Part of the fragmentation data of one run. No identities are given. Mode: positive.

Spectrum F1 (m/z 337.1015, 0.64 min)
MZ	Height
101.095	4
130.061	3
151.094	4
184.985	4
205.191	5
209.802	5
219.020	8
222.131	3
238.117	4
243.204	4
271.716	4
277.056	4
299.015	4
302.249	4
303.028	3
320.302	6
335.226	3
337.102	100

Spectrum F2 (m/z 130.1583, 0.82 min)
MZ	Height
84.962	11
85.065	13
86.058	4
113.058	5
116.985	6
120.021	6
120.979	4
130.158	100

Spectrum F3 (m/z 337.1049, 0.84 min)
MZ	Height
113.042	80
128.996	78
149.019	100
201.105	100
211.946	61
215.169	63
228.932	63
229.109	51
237.027	66
251.079	83
266.877	56
267.165	76
283.132	68
313.029	61
317.060	61
331.208	85
335.124	71
335.299	61

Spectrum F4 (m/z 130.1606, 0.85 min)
MZ	Height
87.046	14
88.954	6
97.011	6
102.013	5
112.075	6
116.994	5
118.923	6
120.980	10
125.965	8
130.158	100

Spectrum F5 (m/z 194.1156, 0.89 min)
MZ	Height
89.061	9
135.043	23
135.081	5
151.091	5
165.009	6
166.983	5
170.967	11
178.022	7
182.127	8
194.115	100

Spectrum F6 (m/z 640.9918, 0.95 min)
MZ	Height
112.051	28
237.007	25
247.163	25
248.896	26
269.938	38
290.080	30
313.142	25
337.096	31
355.219	28
355.346	26
368.395	30
368.844	29
378.963	26
491.917	31
498.932	44
584.113	32
603.032	40
640.997	100

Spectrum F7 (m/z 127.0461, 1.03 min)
MZ	Height
81.033	25
83.047	19
84.960	100
98.975	19
99.083	20
102.967	13
109.028	37
116.967	24
120.984	16

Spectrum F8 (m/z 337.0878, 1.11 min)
MZ	Height
83.081	64
111.116	60
149.018	52
152.076	71
156.985	81
177.994	64
192.995	60
262.992	45
271.085	67
285.067	62
296.117	64
296.985	50
311.030	52
317.086	60
320.282	69
321.381	67
331.191	64
335.199	100

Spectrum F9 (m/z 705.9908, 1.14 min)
MZ	Height
171.953	11
185.952	8
303.951	9
350.952	10
354.234	8
354.982	11
370.836	10
382.757	8
455.094	15
503.091	11
507.483	9
543.867	9
565.478	11
622.055	12
643.901	21
644.009	100
645.004	9
705.981	24

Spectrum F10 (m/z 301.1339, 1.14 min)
MZ	Height
133.102	61
143.067	55
155.088	50
159.001	53
177.001	55
184.116	50
185.041	74
192.027	92
197.044	61
197.910	61
202.164	53
236.914	100
249.086	61
257.044	55
270.189	87
275.040	79
278.987	53
290.992	55

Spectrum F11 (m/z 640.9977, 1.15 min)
MZ	Height
274.934	54
286.007	78
312.269	76
332.917	54
334.093	76
353.994	56
370.073	100
374.828	61
385.239	61
394.014	59
401.266	59
436.277	83
482.937	59
504.945	66
509.341	78
539.012	68
602.021	93
620.879	61

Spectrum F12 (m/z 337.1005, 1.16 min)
MZ	Height
89.061	4
150.015	5
151.096	8
179.088	4
203.025	4
215.069	4
230.039	6
238.057	4
242.941	4
247.087	5
252.867	4
261.104	5
264.920	5
265.306	5
273.128	5
276.195	4
313.042	5
337.101	100

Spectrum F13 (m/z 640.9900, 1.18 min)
MZ	Height
140.066	29
187.025	32
192.941	31
210.966	29
266.949	37
290.963	29
337.099	35
385.978	31
410.911	44
413.170	31
457.038	47
531.121	43
542.023	37
582.943	39
597.444	32
602.029	100
623.038	45
625.086	44

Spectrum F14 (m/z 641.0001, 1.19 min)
MZ	Height
206.935	22
239.983	30
247.929	34
287.944	34
310.966	24
345.948	32
366.117	29
387.099	22
393.889	28
491.070	23
512.935	30
562.002	64
564.010	24
570.989	24
601.891	23
602.034	100
636.007	23
640.991	85

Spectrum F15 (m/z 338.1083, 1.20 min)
MZ	Height
80.000	37
99.117	30
142.942	38
152.097	39
167.017	33
177.162	35
190.017	38
211.061	29
215.050	38
219.014	44
231.047	45
243.207	33
268.980	31
273.143	54
275.890	35
292.973	30
333.931	35
338.106	100

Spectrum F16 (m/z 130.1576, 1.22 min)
MZ	Height
84.012	7
88.984	7
106.994	10
119.993	6
120.980	6
128.023	6
130.159	100

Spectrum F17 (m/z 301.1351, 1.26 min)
MZ	Height
109.102	10
113.058	8
139.114	8
145.108	7
159.103	10
167.028	8
184.026	8
190.962	7
191.022	7
198.203	8
203.147	8
221.028	7
222.958	9
237.027	14
255.073	7
262.911	7
293.112	8
301.138	100

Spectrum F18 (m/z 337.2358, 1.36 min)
MZ	Height
97.104	40
174.033	47
209.062	42
213.128	37
225.023	40
257.238	65
272.945	30
294.911	33
301.108	39
316.922	42
316.983	30
331.221	30
332.218	40
334.171	39
335.161	35
335.373	28
337.233	100

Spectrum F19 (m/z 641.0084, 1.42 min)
MZ	Height
301.048	25
337.107	22
374.954	12
396.465	20
426.748	13
434.479	22
458.939	17
459.080	17
463.965	14
482.055	14
501.989	19
518.024	14
531.385	13
541.336	19
567.218	14
593.939	16
602.025	48
641.005	100

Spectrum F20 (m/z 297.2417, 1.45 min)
MZ	Height
97.101	5
135.014	7
153.071	9
204.931	11
208.925	5
213.029	7
223.880	5
241.072	7
247.025	8
257.028	6
257.242	12
268.941	5
270.953	6
278.220	5
279.169	6
290.100	6
293.014	7
297.240	100

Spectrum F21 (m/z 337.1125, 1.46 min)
MZ	Height
129.035	50
166.079	85
215.061	68
222.923	82
232.938	59
239.146	62
243.027	68
250.073	100
277.995	79
292.900	50
294.154	56
315.018	65
315.059	62
319.281	65
330.034	100
330.202	50
332.216	97
335.152	71

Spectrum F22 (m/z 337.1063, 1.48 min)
MZ	Height
87.045	62
127.030	62
155.973	72
162.038	81
165.991	69
191.021	100
214.996	84
233.065	66
237.059	62
264.061	69
275.102	62
295.006	62
304.803	100
312.911	75
330.966	78
331.144	97
332.889	72
335.118	69

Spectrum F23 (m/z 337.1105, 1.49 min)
MZ	Height
97.101	83
132.983	77
151.090	60
168.154	71
192.913	54
209.066	69
240.930	60
265.119	69
266.946	60
267.090	97
275.249	80
285.124	54
290.028	100
301.142	74
310.919	54
319.271	60
330.853	69
331.200	54

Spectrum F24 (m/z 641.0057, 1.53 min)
MZ	Height
90.102	34
285.946	28
287.008	27
318.177	27
328.985	25
377.058	27
411.354	39
458.447	28
488.770	27
505.512	34
518.003	47
525.924	35
533.042	34
540.002	57
600.400	41
601.950	31
602.036	31
640.999	100

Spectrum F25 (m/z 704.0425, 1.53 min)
MZ	Height
88.076	9
270.896	8
309.955	13
337.098	9
356.989	13
357.056	9
371.026	9
382.966	9
413.963	9
421.192	8
438.466	8
574.835	9
602.013	11
622.034	12
639.308	12
644.015	100
645.005	22
646.029	10

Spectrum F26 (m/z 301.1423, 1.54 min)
MZ	Height
107.072	62
109.065	51
113.057	70
159.117	76
198.145	65
205.035	65
221.100	65
229.065	65
243.044	54
250.005	59
253.087	87
254.914	54
255.205	97
258.237	59
260.074	59
297.934	49
299.078	46
299.240	100

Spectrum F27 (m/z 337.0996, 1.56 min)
MZ	Height
140.978	77
149.023	71
164.920	54
176.999	60
182.925	57
194.991	63
201.020	63
219.000	66
221.066	71
254.954	100
311.009	97
315.243	57
321.293	77
327.014	54
331.090	86
335.126	46

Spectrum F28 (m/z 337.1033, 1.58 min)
MZ	Height
85.093	6
99.988	8
110.070	6
136.066	8
161.132	9
184.971	7
226.073	7
234.072	8
237.024	8
258.056	9
260.255	9
270.915	6
273.048	6
282.158	6
307.091	5
307.306	9
309.946	5
337.106	100

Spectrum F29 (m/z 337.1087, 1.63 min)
MZ	Height
107.057	3
139.147	3
151.091	7
197.011	4
209.029	4
237.023	7
242.947	4
257.254	5
260.992	4
266.947	3
270.900	4
289.003	3
292.985	4
295.033	3
303.144	4
307.159	3
314.053	3
337.104	100

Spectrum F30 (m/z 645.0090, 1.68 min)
MZ	Height
242.057	33
297.241	27
315.116	46
320.809	29
354.976	34
372.018	35
381.277	42
445.532	35
494.915	59
504.037	33
517.086	30
543.875	32
550.094	40
580.989	32
600.474	35
603.020	32
641.003	29
645.007	100

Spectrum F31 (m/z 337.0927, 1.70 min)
MZ	Height
151.024	100
201.005	43
213.128	62
217.775	43
267.199	57
272.917	73
279.121	46
282.919	51
293.056	70
295.781	49
299.192	49
301.252	65
317.930	70
320.184	57
320.988	68
334.964	43
335.117	51

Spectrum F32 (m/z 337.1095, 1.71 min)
MZ	Height
99.111	40
146.991	39
181.146	39
185.154	49
207.021	40
222.999	63
223.027	46
250.139	45
258.079	39
267.114	45
269.020	51
277.949	43
279.120	51
306.938	51
306.999	100
321.287	66
328.833	54
335.215	61

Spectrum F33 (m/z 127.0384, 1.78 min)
MZ	Height
84.048	5
84.965	16
97.029	5
109.023	8
109.042	10
111.998	8
120.984	13
124.022	8
127.038	100

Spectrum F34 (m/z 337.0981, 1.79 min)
MZ	Height
87.044	69
107.070	49
132.982	78
160.075	63
196.999	49
197.040	49
224.045	55
228.963	71
229.071	51
278.050	49
295.900	49
301.015	55
307.002	49
323.121	65
327.031	61
331.202	57
331.229	65
335.286	100

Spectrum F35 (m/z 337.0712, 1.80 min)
MZ	Height
89.059	74
139.152	97
151.147	56
187.979	56
191.033	87
193.124	87
207.206	62
209.186	100
249.083	62
289.067	69
294.312	59
313.174	62
314.667	74
319.996	62
323.211	59
328.904	62
329.200	67
335.116	85

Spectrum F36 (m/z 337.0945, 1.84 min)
MZ	Height
98.106	66
99.050	89
112.080	53
149.020	66
150.946	42
159.010	58
191.017	50
197.133	50
214.058	55
218.925	84
247.084	58
266.922	82
268.953	100
279.906	95
303.114	61
307.133	45
331.210	61
335.186	68

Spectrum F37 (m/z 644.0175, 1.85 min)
MZ	Height
123.978	7
132.963	6
289.970	8
312.914	7
411.046	5
417.966	6
424.405	6
444.021	6
532.987	9
540.015	6
557.033	6
582.018	7
602.036	12
609.992	8
641.000	12
641.508	8
642.504	7
644.012	100

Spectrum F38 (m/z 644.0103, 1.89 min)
MZ	Height
270.917	4
287.953	4
325.107	4
331.215	3
331.946	3
433.090	4
473.073	4
484.466	6
489.881	4
501.818	4
521.056	5
558.566	5
584.463	5
602.025	24
622.019	4
625.850	5
641.014	8
644.015	100

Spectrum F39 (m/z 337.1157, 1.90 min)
MZ	Height
83.024	59
85.102	48
89.067	83
97.067	43
134.091	46
143.085	43
149.025	46
179.105	50
181.879	61
226.151	76
227.093	46
232.976	52
237.027	39
241.084	70
243.950	67
276.258	39
333.115	39
335.179	100

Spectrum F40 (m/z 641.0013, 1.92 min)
MZ	Height
83.021	30
110.978	24
202.991	26
214.963	29
316.996	25
324.164	29
333.164	31
363.073	27
407.290	32
518.007	51
519.950	26
526.920	31
537.822	28
562.017	25
571.211	25
603.035	31
622.015	50
641.003	100

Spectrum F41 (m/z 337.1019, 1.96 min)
MZ	Height
87.048	5
136.073	6
180.051	7
180.971	10
181.006	6
203.005	4
213.922	5
219.045	7
223.011	8
269.957	6
285.057	6
292.986	5
293.998	4
319.268	5
321.295	6
331.212	8
335.217	8
337.101	100

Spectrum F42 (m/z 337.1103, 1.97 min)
MZ	Height
105.070	62
119.991	65
131.001	70
133.012	59
171.084	62
188.031	65
203.995	62
207.022	70
210.980	68
218.974	84
219.085	65
221.915	68
255.025	100
290.025	92
292.122	70
320.949	65
329.875	65
335.212	62

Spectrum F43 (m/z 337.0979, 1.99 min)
MZ	Height
181.192	5
185.014	5
187.027	7
193.017	7
195.050	6
223.031	7
228.044	8
235.038	6
241.237	7
248.952	6
263.322	11
284.893	9
289.063	9
304.003	8
317.076	7
320.292	8
335.221	11
337.098	100

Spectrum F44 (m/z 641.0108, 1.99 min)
MZ	Height
232.919	19
251.010	21
264.052	24
265.044	18
306.956	18
310.856	19
327.954	21
388.892	20
455.950	24
481.106	24
498.835	19
516.089	30
516.615	25
517.475	24
602.010	29
603.055	19
637.967	24
641.010	100

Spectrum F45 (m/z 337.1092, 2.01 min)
MZ	Height
129.055	38
142.079	48
151.095	100
152.960	71
208.076	46
210.084	46
220.909	40
220.964	42
236.987	38
248.187	52
255.082	40
268.212	42
274.912	42
277.090	44
279.149	50
282.975	46
295.079	50
315.176	65

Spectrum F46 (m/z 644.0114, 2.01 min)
MZ	Height
163.021	4
174.992	4
183.944	5
209.959	5
288.119	5
350.952	4
405.994	5
429.473	5
442.940	6
446.044	5
484.923	4
561.999	5
571.503	4
602.029	9
609.466	7
640.998	14
642.344	4
644.010	100

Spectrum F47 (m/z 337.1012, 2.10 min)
MZ	Height
177.027	11
191.021	8
195.797	8
229.075	7
237.139	9
245.033	8
256.010	8
265.135	7
289.143	5
291.130	10
292.034	6
307.046	7
320.868	6
327.924	6
331.211	11
335.174	6
335.256	5
337.102	100

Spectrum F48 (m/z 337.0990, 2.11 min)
MZ	Height
110.071	94
140.978	58
191.056	53
203.043	69
207.052	56
229.049	50
231.015	67
232.887	75
248.085	78
267.078	53
268.904	58
292.910	100
296.168	69
306.055	67
313.386	81
325.161	81
326.900	81
333.926	78

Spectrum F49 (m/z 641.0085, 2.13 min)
MZ	Height
187.089	23
297.032	23
321.908	25
403.201	29
408.998	24
443.017	27
478.231	27
518.998	23
519.914	27
536.501	25
540.019	24
582.016	27
602.034	80
603.033	29
621.001	22
626.095	27
637.973	29
641.013	100

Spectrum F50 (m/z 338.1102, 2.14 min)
MZ	Height
90.062	78
145.049	57
155.026	62
163.111	54
178.164	65
207.135	73
242.982	86
243.088	100
248.044	86
261.036	57
270.918	70
285.066	76
297.316	73
299.673	68
319.277	59
330.973	70
331.212	59
332.690	62

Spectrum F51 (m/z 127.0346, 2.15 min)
MZ	Height
84.960	100
84.997	26
102.970	22
120.983	27
122.972	45
124.980	27

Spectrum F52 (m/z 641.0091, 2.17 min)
MZ	Height
225.999	29
302.874	32
325.279	28
373.072	37
378.807	29
395.954	29
454.062	32
485.497	32
489.508	29
538.928	33
540.001	43
542.985	37
552.805	34
562.005	47
582.016	36
587.794	31
602.025	100
641.003	57

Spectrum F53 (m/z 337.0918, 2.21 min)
MZ	Height
87.045	79
146.082	74
159.954	74
163.115	69
196.981	64
207.048	64
229.116	81
233.041	79
233.115	62
240.952	74
245.986	83
249.183	69
262.114	62
275.008	74
300.937	83
315.175	100
317.285	67
335.121	67

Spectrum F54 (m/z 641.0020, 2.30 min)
MZ	Height
178.063	17
209.008	18
234.914	17
253.983	17
276.254	22
305.045	20
305.100	21
349.175	18
435.990	32
456.262	33
496.983	21
539.956	20
542.015	29
566.977	18
578.732	29
602.023	100
603.027	18
640.999	75

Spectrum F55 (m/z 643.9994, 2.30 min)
MZ	Height
87.055	34
226.977	48
279.079	39
286.937	31
312.956	29
332.991	40
352.949	33
358.930	29
373.954	43
386.107	33
388.371	49
493.036	33
502.012	37
544.781	29
569.570	29
602.037	100
636.333	31
637.964	53

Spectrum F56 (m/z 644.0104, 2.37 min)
MZ	Height
203.062	6
207.962	6
322.939	6
323.089	4
374.023	5
384.179	5
394.950	4
470.542	7
488.017	4
515.097	4
537.705	6
555.432	4
576.273	6
602.029	13
622.019	5
641.010	16
641.517	6
644.010	100

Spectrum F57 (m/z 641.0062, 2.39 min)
MZ	Height
160.983	33
328.128	33
352.027	46
418.207	44
436.112	43
437.988	36
452.941	53
460.520	36
482.471	36
497.405	40
536.948	43
544.051	40
585.092	42
602.024	100
622.049	35
622.148	36
636.862	49
641.002	72

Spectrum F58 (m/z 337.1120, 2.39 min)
MZ	Height
129.053	67
136.986	46
176.945	100
195.109	50
201.123	54
223.108	56
233.983	52
238.999	50
267.108	48
271.049	50
273.066	43
277.118	48
289.017	61
294.910	54
295.119	85
315.009	56
321.291	52
321.951	74

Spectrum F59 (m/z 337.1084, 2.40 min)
MZ	Height
83.087	4
86.097	5
98.059	5
120.982	4
127.144	5
167.848	5
187.031	6
191.173	6
221.059	5
242.949	11
249.054	4
253.061	4
319.164	4
322.100	9
324.198	4
331.215	8
335.204	4
337.103	100

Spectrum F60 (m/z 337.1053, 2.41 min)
MZ	Height
177.015	5
234.904	3
243.031	4
247.004	3
249.054	3
260.294	4
268.919	4
283.074	4
297.058	3
312.961	4
313.212	3
319.246	3
319.281	5
323.001	3
326.088	4
331.216	7
335.214	4
337.103	100

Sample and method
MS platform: impact
Run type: blank
Method: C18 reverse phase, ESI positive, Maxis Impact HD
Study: Malawi Legume Study
